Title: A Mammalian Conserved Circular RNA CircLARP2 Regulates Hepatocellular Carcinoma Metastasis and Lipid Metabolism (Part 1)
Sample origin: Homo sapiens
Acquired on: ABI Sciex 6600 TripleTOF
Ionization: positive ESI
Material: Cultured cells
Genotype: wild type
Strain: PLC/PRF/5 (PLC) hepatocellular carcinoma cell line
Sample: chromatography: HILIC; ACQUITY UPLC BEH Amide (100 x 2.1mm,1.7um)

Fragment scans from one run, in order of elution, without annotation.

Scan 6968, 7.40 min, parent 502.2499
{"m_z": [129.099,70.062,264.041,502.255,129.110,240.128,240.141,360.045], "h": [100,40,40,40,20,20,20,20]}

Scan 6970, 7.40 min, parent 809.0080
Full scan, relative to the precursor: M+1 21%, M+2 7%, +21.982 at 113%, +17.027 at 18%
{"m_z": [405.008,97.021,484.959,484.990,292.987,809.006,307.022,501.037,274.968,274.987,293.011,325.029,325.052,501.059,227.054,292.967,354.930,386.987], "h": [100,22,22,22,18,18,13,13,9,9,9,9,9,9,4,4,4,4]}

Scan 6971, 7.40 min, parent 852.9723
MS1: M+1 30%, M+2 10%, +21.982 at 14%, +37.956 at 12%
{"m_z": [448.982,852.974,528.944,528.973,426.974,489.118,528.986,755.017,204.093,205.086,405.016,426.995], "h": [100,61,26,9,6,6,6,6,3,3,3,3]}

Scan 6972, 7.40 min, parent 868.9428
{"m_z": [464.947,868.939,464.971,544.892,448.991,544.921,204.075,204.091,262.088,544.937,544.954,756.922], "h": [100,98,51,51,34,34,17,17,17,17,17,17]}

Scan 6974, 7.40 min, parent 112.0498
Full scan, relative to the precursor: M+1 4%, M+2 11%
{"m_z": [54.039,68.014], "h": [100,100]}

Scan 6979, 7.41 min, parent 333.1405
{"m_z": [123.055,136.062,137.056,84.051,97.028,106.026,78.035,84.043,124.051,137.067,187.070,101.068,130.046,170.038,186.089,80.047,98.026,106.031], "h": [100,89,19,15,15,15,12,12,12,12,12,9,9,9,9,6,6,6]}

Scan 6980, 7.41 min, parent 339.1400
{"m_z": [136.059,144.066,186.078,138.055,84.040,95.085,96.044,98.051,119.035,123.049,126.044,168.058,186.087], "h": [100,39,39,29,10,10,10,10,10,10,10,10,10]}

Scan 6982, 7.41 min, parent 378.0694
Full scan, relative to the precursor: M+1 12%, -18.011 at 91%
{"m_z": [184.068,264.043,166.064,166.085,86.096,129.094,136.061,175.111,280.102,360.044], "h": [100,78,8,8,4,4,4,4,4,4]}

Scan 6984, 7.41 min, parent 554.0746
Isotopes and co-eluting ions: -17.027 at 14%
{"m_z": [97.027,405.022,274.966,274.989,292.967,292.977,307.042,176.992,307.025,542.280,177.002,184.076,209.059,289.026,293.001], "h": [100,42,11,11,11,11,11,7,7,7,4,4,4,4,4]}

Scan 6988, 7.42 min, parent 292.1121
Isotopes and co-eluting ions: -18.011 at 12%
{"m_z": [60.048,84.040,106.053,117.067,126.060,145.064,99.060,106.059,116.022,116.043,130.041,141.059,150.059,163.060,169.058,211.067], "h": [100,67,67,67,67,67,33,33,33,33,33,33,33,33,33,33]}

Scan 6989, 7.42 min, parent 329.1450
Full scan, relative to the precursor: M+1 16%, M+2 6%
{"m_z": [197.105,84.055,98.981,136.089,151.095,173.092,180.072,70.061,98.991,107.051,112.083,119.058,120.049,123.069,134.070,134.080,145.075,220.093], "h": [100,46,46,28,28,18,18,9,9,9,9,9,9,9,9,9,9,9]}

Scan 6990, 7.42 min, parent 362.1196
{"m_z": [150.071,150.078,72.080,86.096,117.050,136.056,138.070,166.053,212.058,254.087,266.095,284.984,344.057], "h": [100,100,50,50,50,50,50,50,50,50,50,50,50]}

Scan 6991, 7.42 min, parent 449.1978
{"m_z": [70.067,142.950,170.044,191.116,205.081,350.988,431.183,110.069,130.052,222.931,237.076,238.975,307.993,369.000,405.967,413.182,431.212], "h": [100,100,100,100,100,100,100,50,50,50,50,50,50,50,50,50,50]}

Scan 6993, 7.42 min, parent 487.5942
{"m_z": [70.064,230.105,86.099,116.073,213.077,259.102,298.125,316.095,317.108], "h": [100,100,50,50,50,50,50,50,50]}

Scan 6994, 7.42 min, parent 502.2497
{"m_z": [70.063,129.099,84.079,129.093,258.149,369.165,484.158], "h": [100,100,50,50,50,50,50]}

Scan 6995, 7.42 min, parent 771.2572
{"m_z": [771.262,754.206,768.837], "h": [100,7,7]}

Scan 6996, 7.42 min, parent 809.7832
{"m_z": [809.785,303.139,404.988,428.011,467.316], "h": [100,50,25,25,25]}

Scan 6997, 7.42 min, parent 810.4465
{"m_z": [810.453,303.134,428.049,467.319,705.032,807.923], "h": [100,42,28,14,14,14]}

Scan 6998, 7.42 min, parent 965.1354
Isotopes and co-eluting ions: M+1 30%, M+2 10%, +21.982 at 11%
{"m_z": [636.077,965.133,830.085,830.049,136.062,618.043,716.071,810.477,947.126], "h": [100,34,10,5,3,3,3,3,3]}

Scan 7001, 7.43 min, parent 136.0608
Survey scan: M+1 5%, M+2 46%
{"m_z": [119.035,136.064,109.012], "h": [100,50,25]}

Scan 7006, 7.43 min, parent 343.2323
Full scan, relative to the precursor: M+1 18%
{"m_z": [72.079,175.129,70.062,98.062,150.107,175.114,211.075], "h": [100,4,3,3,3,3,3]}

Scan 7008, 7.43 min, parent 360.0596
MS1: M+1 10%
{"m_z": [136.064,184.066,116.057,116.073,264.034,280.090,70.063,97.023,97.031,125.000,129.107,264.047], "h": [100,57,23,23,23,23,11,11,11,11,11,11]}

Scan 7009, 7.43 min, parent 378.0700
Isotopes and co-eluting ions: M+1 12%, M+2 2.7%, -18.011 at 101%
{"m_z": [184.070,264.041,166.069,72.081,121.049,124.997,175.116,206.060], "h": [100,61,16,5,5,5,5,5]}

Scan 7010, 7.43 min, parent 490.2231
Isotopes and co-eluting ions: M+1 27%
{"m_z": [264.036,375.212,265.042,361.061,360.068,184.072,273.128,455.196,357.181,241.122,185.074,322.152,241.137,379.082,74.059,340.168,374.162,378.087], "h": [100,66,53,38,35,26,23,22,19,16,13,13,13,13,11,11,11,11]}

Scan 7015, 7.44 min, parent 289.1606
{"m_z": [70.066,124.940,98.093,112.090,112.111,116.063,174.078,272.118,289.165], "h": [100,100,50,50,50,50,50,50,50]}

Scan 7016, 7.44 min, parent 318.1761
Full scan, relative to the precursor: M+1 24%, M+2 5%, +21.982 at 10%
{"m_z": [146.980,70.066,110.068,172.100,172.117,190.092,206.052,256.132,84.038,84.080,85.088,112.034,112.087,129.102,154.044,156.076,242.098,255.136], "h": [100,67,67,67,67,67,67,67,33,33,33,33,33,33,33,33,33,33]}

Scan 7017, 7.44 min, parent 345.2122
{"m_z": [70.068,84.083,127.085,129.102,171.147,173.088,217.122,171.160,213.087,56.047,58.062,72.078,73.085,98.983,100.047,100.073,111.087,112.084], "h": [100,60,60,60,60,60,60,40,40,20,20,20,20,20,20,20,20,20]}

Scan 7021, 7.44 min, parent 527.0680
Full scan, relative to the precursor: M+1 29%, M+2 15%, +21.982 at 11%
{"m_z": [344.004,468.015,527.060,150.007,242.916,343.994,222.030,229.972,242.925,250.087,283.979,298.062,356.947,393.030,398.125,467.987], "h": [100,100,100,67,67,67,33,33,33,33,33,33,33,33,33,33]}

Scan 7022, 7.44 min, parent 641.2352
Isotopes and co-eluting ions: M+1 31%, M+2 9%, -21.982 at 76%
{"m_z": [641.243,397.167,508.185,70.068,397.181,480.177,480.226,508.198,508.220,623.210,168.065,186.068,204.082,220.076,230.102,397.198,402.996,504.199], "h": [100,8,5,3,3,3,3,3,3,3,2,2,2,2,2,2,2,2]}

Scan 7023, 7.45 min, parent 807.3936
{"m_z": [557.218,557.258,641.226,641.268], "h": [100,50,50,50]}

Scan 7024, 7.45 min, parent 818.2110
{"m_z": [659.173,530.133,689.174,530.100,584.115,689.145,689.189,743.193,807.411,815.830,70.067,211.016,231.050,321.126,355.080,484.089,530.113,530.172], "h": [100,75,75,50,50,50,50,50,50,50,25,25,25,25,25,25,25,25]}

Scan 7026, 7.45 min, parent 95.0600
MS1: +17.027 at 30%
{"m_z": [95.062], "h": [100]}

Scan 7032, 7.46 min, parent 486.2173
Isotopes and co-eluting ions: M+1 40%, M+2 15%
{"m_z": [316.113,187.072,227.107,288.105,387.138,70.061,227.077,288.126], "h": [100,17,17,17,17,8,8,8]}

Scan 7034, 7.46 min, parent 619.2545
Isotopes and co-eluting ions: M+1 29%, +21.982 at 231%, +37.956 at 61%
{"m_z": [387.144,316.105,270.108,486.216,619.256,227.071,233.118,473.176,70.063,72.078,88.033,171.108,195.108,227.056,245.077,253.098,288.103,315.111], "h": [100,92,18,18,18,12,12,12,6,6,6,6,6,6,6,6,6,6]}

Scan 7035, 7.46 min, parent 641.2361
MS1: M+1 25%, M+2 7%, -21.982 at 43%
{"m_z": [641.240,397.164,480.190,508.199,623.221,480.202,639.224,198.085,204.095,381.154,397.142,526.206,526.226,623.249,635.326,639.192], "h": [100,4,4,3,3,2,2,1,1,1,1,1,1,1,1,1]}

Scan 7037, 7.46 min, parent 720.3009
{"m_z": [387.149,387.174,486.204,204.084,316.122,387.127,486.241,702.244,702.266,702.292,186.070,605.306], "h": [100,100,100,67,67,67,67,67,67,67,33,33]}

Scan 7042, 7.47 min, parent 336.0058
{"m_z": [84.047,126.053,70.067,133.065,84.035,98.980,104.103,138.056,204.076], "h": [100,100,67,67,33,33,33,33,33]}

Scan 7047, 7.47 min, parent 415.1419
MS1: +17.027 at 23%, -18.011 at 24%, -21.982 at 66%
{"m_z": [123.052,110.070,119.080,123.058,143.036,195.029,203.074,243.092,84.082,114.046,156.067,229.074,243.083,295.085,295.097,300.193,338.158], "h": [100,50,50,50,50,50,50,50,25,25,25,25,25,25,25,25,25]}

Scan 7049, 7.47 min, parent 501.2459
{"m_z": [70.062,384.186,110.072,129.101,155.075,167.115,235.122,287.118,317.143,417.167,483.231], "h": [100,28,14,14,14,14,14,14,14,14,14]}

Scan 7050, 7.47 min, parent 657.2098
{"m_z": [657.202,413.150,496.148,524.152,642.301,655.168], "h": [100,5,5,5,5,5]}

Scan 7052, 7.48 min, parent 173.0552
{"m_z": [98.984,80.975,57.036,62.960,61.041,171.141,78.980,124.943,171.152], "h": [100,27,7,7,5,5,2,2,2]}

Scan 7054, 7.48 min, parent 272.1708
{"m_z": [110.069,111.078,150.987,165.991,168.010,70.063,72.077,83.058,94.041,178.976,178.996,185.099], "h": [100,75,50,50,50,25,25,25,25,25,25,25]}

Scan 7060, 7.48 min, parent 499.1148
{"m_z": [192.036,370.056,370.086,177.037,211.016,231.046,424.084,70.067,177.022,185.038,185.098,211.028,231.033,243.046,265.037,267.054,277.030,424.099], "h": [100,100,100,67,67,67,67,33,33,33,33,33,33,33,33,33,33,33]}

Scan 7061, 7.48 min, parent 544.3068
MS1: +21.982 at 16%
{"m_z": [544.301,218.144,297.184,386.232,129.097,136.056,136.069,297.206,327.163,44.051,70.063,101.071,200.129,226.102,238.109,289.187,299.162,327.183], "h": [100,47,47,47,31,31,31,31,31,16,16,16,16,16,16,16,16,16]}

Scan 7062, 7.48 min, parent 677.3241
{"m_z": [677.329,526.297,548.279,548.311,609.313,659.282], "h": [100,5,5,5,5,5]}

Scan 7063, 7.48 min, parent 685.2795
{"m_z": [685.285,607.279,263.131,430.084,607.327,641.308,641.323,315.156,348.059,356.069,473.027,473.048,543.328,564.276,607.344,641.269,667.190], "h": [100,16,11,11,11,11,11,5,5,5,5,5,5,5,5,5,5]}

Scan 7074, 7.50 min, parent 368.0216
{"m_z": [142.952,134.029,156.079,203.044,256.990,97.034,110.064,124.934,142.962,156.004,156.062,184.068,185.088,191.099,231.099,235.107,235.120,253.123], "h": [100,67,67,67,67,33,33,33,33,33,33,33,33,33,33,33,33,33]}

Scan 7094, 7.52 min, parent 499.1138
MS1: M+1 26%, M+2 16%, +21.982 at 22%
{"m_z": [424.090,192.032,370.072,194.049,231.046,130.054,177.024,177.039,211.018,211.032,224.001,235.017,267.031,267.045,267.059,277.034,298.040,298.064], "h": [100,89,89,71,71,36,36,36,36,36,36,36,36,36,36,36,36,36]}

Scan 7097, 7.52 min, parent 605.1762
{"m_z": [204.083,314.075,186.074,138.056,442.970,605.182,168.063,144.073,168.072,442.987,72.078,126.055,206.051,224.053,312.928,378.959,426.974,476.244], "h": [100,42,39,25,25,25,19,12,12,12,6,6,6,6,6,6,6,6]}

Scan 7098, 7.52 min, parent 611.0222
{"m_z": [448.985,369.003,356.080,222.923,286.997,336.932,350.999,356.043,368.976,371.089], "h": [100,20,13,7,7,7,7,7,7,7]}

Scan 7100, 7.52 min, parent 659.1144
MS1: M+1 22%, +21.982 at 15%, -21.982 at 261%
{"m_z": [368.023,70.060,97.023,256.976], "h": [100,9,9,9]}

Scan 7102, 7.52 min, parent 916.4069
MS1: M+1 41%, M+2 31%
{"m_z": [659.293,431.233,431.192,486.222,766.373,783.365,783.396,783.439,824.370,824.394,898.345,898.396,898.412,899.360], "h": [100,67,33,33,33,33,33,33,33,33,33,33,33,33]}

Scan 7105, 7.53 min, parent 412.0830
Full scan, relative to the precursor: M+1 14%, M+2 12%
{"m_z": [162.019,283.045,164.029,164.038,237.029,122.019,130.052,177.999,195.023,241.028,244.123,249.055,84.043,88.038,104.103,120.003,130.043,136.972], "h": [100,38,29,29,29,19,19,19,19,19,19,19,10,10,10,10,10,10]}

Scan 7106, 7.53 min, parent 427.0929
{"m_z": [200.931,347.019,249.048,216.988,329.006,97.027,136.062,227.052,227.067,296.947,120.964,137.058,198.972,231.044,234.993,286.017,314.967,119.006], "h": [100,82,68,36,27,26,14,11,11,11,8,8,8,8,8,8,8,5]}

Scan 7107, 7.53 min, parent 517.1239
{"m_z": [97.026,177.032,235.075,285.053,313.144,355.073,481.114,517.117,136.061,170.053,176.974,177.003,219.042,223.059,227.069,253.069,255.040,267.050], "h": [100,27,27,27,27,27,27,27,14,14,14,14,14,14,14,14,14,14]}

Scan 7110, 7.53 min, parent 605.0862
{"m_z": [204.088,442.975,186.081,138.056,362.973,426.980,168.061,206.063,224.070,314.087,427.009,126.055,144.061,150.050,206.038,265.040,312.923,328.932], "h": [100,97,47,28,28,28,19,19,19,19,19,9,9,9,9,9,9,9]}

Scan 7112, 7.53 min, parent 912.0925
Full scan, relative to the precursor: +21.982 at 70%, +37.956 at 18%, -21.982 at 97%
{"m_z": [346.030,912.094,750.048,346.049,750.025,426.997,426.968,427.009,508.075,508.120,589.026,611.045,750.086], "h": [100,71,71,54,54,36,18,18,18,18,18,18,18]}

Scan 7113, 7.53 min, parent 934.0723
{"m_z": [611.007,611.034,772.027,934.068,772.008,692.029], "h": [100,100,100,100,67,33]}

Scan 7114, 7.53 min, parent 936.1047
{"m_z": [426.980,589.033,774.043,348.075,473.216,694.057,774.020,774.071,774.094,936.105,256.130,425.257,426.965,540.292,541.276,597.291,611.031,694.094], "h": [100,100,100,67,67,67,67,67,67,67,33,33,33,33,33,33,33,33]}

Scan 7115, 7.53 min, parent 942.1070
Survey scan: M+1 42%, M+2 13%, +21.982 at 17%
{"m_z": [942.116,330.059,136.064,613.061,807.052,789.058,595.047,613.082,693.013,807.017,924.054,307.037,421.071,556.114,636.081,693.039,924.144,939.125], "h": [100,8,7,5,5,4,2,2,1,1,1,1,1,1,1,1,1,1]}
